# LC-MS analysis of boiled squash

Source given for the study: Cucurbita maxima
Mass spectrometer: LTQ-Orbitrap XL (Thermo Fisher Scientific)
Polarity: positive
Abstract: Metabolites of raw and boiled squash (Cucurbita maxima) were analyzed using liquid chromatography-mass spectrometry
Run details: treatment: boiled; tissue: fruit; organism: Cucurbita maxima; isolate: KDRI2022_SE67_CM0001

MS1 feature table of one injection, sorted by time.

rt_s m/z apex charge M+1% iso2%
804 277.086 3.1e5 1 8 -
804 166.554 1.8e5 - - -
804 282.155 1.8e5 1 12 -
804 343.196 1.1e5 - - -
804 460.202 9.1e4 - - -
804 158.566 6.7e4 - - -
804 563.255 6.4e4 - - -
806 221.092 4.0e5 1 9 -
806 152.057 1.4e5 - - -
806 311.127 1.2e5 - - -
806 203.081 7.8e4 - - -
807 538.127 2.5e5 1 20 -
807 194.118 1.0e5 - - -
807 580.206 8.5e4 1 30 -
807 188.092 7.1e4 - - -
809 314.144 3.8e5 1 11 -
809 196.154 1.3e5 - - -
809 297.118 1.1e5 - - -
809 342.176 8.0e4 - - -
811 293.123 2.0e5 1 9 -
811 358.171 1.5e5 - - -
811 420.107 1.2e5 - - -
811 227.035 6.9e4 - - -
811 135.065 6.2e4 - - -
811 490.213 6.1e4 1 22 -
811 376.160 6.1e4 - - -
813 174.055 1.6e5 - - -
814 250.050 1.4e5 - - -
816 430.228 2.9e5 1 20 -
816 355.160 2.9e5 1 13 -
816 309.118 2.2e5 1 15 -
816 402.197 1.9e5 1 12 -
816 364.160 1.4e5 1 18 -
816 212.092 1.3e5 - - -
816 407.152 1.3e5 1 16 -
816 400.217 9.7e4 - - -
816 377.142 6.4e4 - - -
816 129.055 6.3e4 - - -
818 206.102 2.6e5 - - -
818 429.187 1.5e5 1 16 -
818 248.076 9.1e4 - - -
820 146.081 6.4e4 - - -
821 267.144 1.9e5 - - -
821 204.027 1.6e5 - - -
821 235.175 1.3e5 - - -
821 312.202 1.3e5 - - -
821 310.186 1.0e5 - - -
821 178.027 6.6e4 - - -
823 176.032 1.3e5 - - -
823 252.109 1.2e5 - - -
823 284.170 6.7e4 - - -
825 474.160 4.3e5 1 21 -
825 439.123 2.8e5 1 19 -
825 457.134 1.7e5 1 19 -
825 421.113 1.3e5 1 17 -
825 235.176 1.1e5 - - -
825 220.118 9.2e4 - - -
825 356.191 8.1e4 - - -
825 502.192 6.8e4 - - -
825 184.060 6.2e4 - - -
827 328.160 3.9e5 1 16 -
827 219.134 2.6e5 1 8 -
827 219.086 1.8e5 - - -
827 282.155 1.1e5 - - -
827 275.112 8.2e4 - - -
827 174.076 6.6e4 - - -
828 223.118 1.7e5 - - -
828 240.144 9.0e4 - - -
828 333.115 8.4e4 - - -
828 293.081 8.1e4 - - -
828 339.105 7.1e4 - - -
830 298.114 4.1e5 1 12 -
830 814.988 9.1e4 1 39 96
832 213.091 1.5e5 - - -
832 590.244 1.4e5 1 21 -
832 332.170 1.1e5 1 11 -
832 153.041 1.0e5 - - -
832 429.139 8.5e4 - - -
832 279.029 8.0e4 - - -
832 306.086 6.8e4 2 32 -
832 269.088 6.7e4 - - -
832 473.123 6.0e4 - - -
833 173.076 2.1e5 2 15 -
833 345.144 9.1e4 - - -
833 316.128 9.0e4 - - -
833 150.073 8.1e4 - - -
833 183.547 7.0e4 2 18 -
835 402.197 7.5e4 - - -
837 295.102 7.8e4 - - -
837 363.126 7.5e4 - - -
838 358.171 5.9e5 1 11 -
838 386.202 1.2e5 - - -
838 340.150 6.0e4 - - -
840 443.159 3.8e5 1 20 -
842 688.156 1.3e5 - - -
842 310.186 1.1e5 - - -
842 140.034 1.0e5 - - -
842 420.107 8.9e4 1 15 -
842 298.186 8.0e4 - - -
842 267.144 7.2e4 - - -
842 344.582 6.2e4 - - -
844 202.126 3.9e5 - - -
844 354.176 6.1e4 - - -
845 416.212 2.6e5 1 15 -
845 391.219 6.7e4 - - -
845 217.155 6.2e4 - - -
847 237.133 5.6e5 1 10 -
847 560.183 2.5e5 1 21 -
847 444.244 2.1e5 1 20 -
847 309.118 1.1e5 - - -
847 828.350 9.0e4 - - -
847 421.168 8.0e4 - - -
847 247.129 7.6e4 - - -
847 677.991 6.7e4 3 79 -
849 377.123 4.5e5 1 22 -
849 434.123 4.2e5 - - -
849 458.202 3.3e5 1 23 -
849 825.281 3.1e5 1 43 -
849 435.126 2.8e5 1 12 -
849 483.108 1.6e5 1 20 -
849 665.255 1.1e5 - - -
849 1021.418 6.7e4 1 66 -
850 1016.484 1.9e5 2 113 -
850 102.091 1.4e5 - - -
850 842.308 1.4e5 1 43 -
850 472.181 7.6e4 - - -
850 451.100 7.1e4 1 21 -
852 426.162 8.5e4 1 18 -
852 298.114 8.2e4 - - -
855 476.176 1.8e5 1 20 -
855 235.175 1.3e5 - - -
855 231.628 7.5e4 - - -
855 207.050 7.4e4 - - -
855 224.076 6.1e4 - - -
857 443.155 9.7e4 - - -
857 259.129 7.7e4 - - -
860 295.102 4.2e5 1 11 -
860 377.142 1.7e5 - - -
860 355.160 1.4e5 1 15 -
860 223.118 1.4e5 - - -
860 726.339 1.2e5 - - -
860 259.081 1.0e5 - - -
860 987.492 1.0e5 2 135 -
860 393.115 8.4e4 - - -
860 192.065 6.8e4 - - -
860 963.433 6.0e4 - - -
860 205.043 6.0e4 - - -
862 534.239 2.5e5 1 18 -
862 784.324 6.3e4 1 35 -
864 377.123 2.0e5 1 25 49
864 261.090 1.1e5 - - -
864 166.086 9.6e4 - - -
864 726.282 9.1e4 - - -
864 1016.484 9.0e4 1 58 -
864 190.107 7.8e4 - - -
864 382.171 6.0e4 1 19 -
865 622.213 3.6e5 1 27 -
865 628.260 3.5e5 1 27 -
865 192.066 2.8e5 1 10 -
865 164.071 2.7e5 - - -
865 419.145 1.7e5 - - -
865 255.134 1.4e5 - - -
867 367.150 4.4e5 1 20 -
867 436.218 4.3e5 1 20 -
867 419.191 2.3e5 1 16 -
867 235.185 2.2e5 - - -
867 279.101 1.7e5 - - -
867 221.117 1.1e5 - - -
867 464.249 9.4e4 1 23 -
867 378.044 8.5e4 - - -
867 441.173 6.6e4 - - -
867 376.047 6.5e4 - - -
867 245.065 6.2e4 - - -
868 235.175 1.4e5 - - -
870 215.048 3.3e5 1 7 -
870 286.074 2.1e5 - - -
870 399.186 8.0e4 - - -
872 370.172 1.1e5 - - -
872 402.197 8.0e4 1 12 -
872 297.108 7.2e4 - - -
872 322.198 6.0e4 - - -
873 250.093 7.1e4 - - -
875 436.181 2.8e5 1 18 -
875 434.123 1.3e5 1 23 -
875 107.049 8.6e4 - - -
877 328.139 2.5e5 1 14 -
877 121.086 1.2e5 - - -
877 219.134 1.1e5 - - -
877 816.985 8.6e4 1 25 43
877 814.988 6.9e4 1 39 -
879 492.184 1.2e5 - - -
882 120.081 2.5e5 - - -
882 413.202 1.6e5 1 16 -
883 415.171 1.7e5 1 20 -
883 470.223 1.1e5 - - -
883 310.186 8.3e4 - - -
883 215.103 6.5e4 - - -
885 474.160 4.5e5 1 19 -
885 442.192 1.6e5 1 19 -
887 421.113 3.6e5 1 17 -
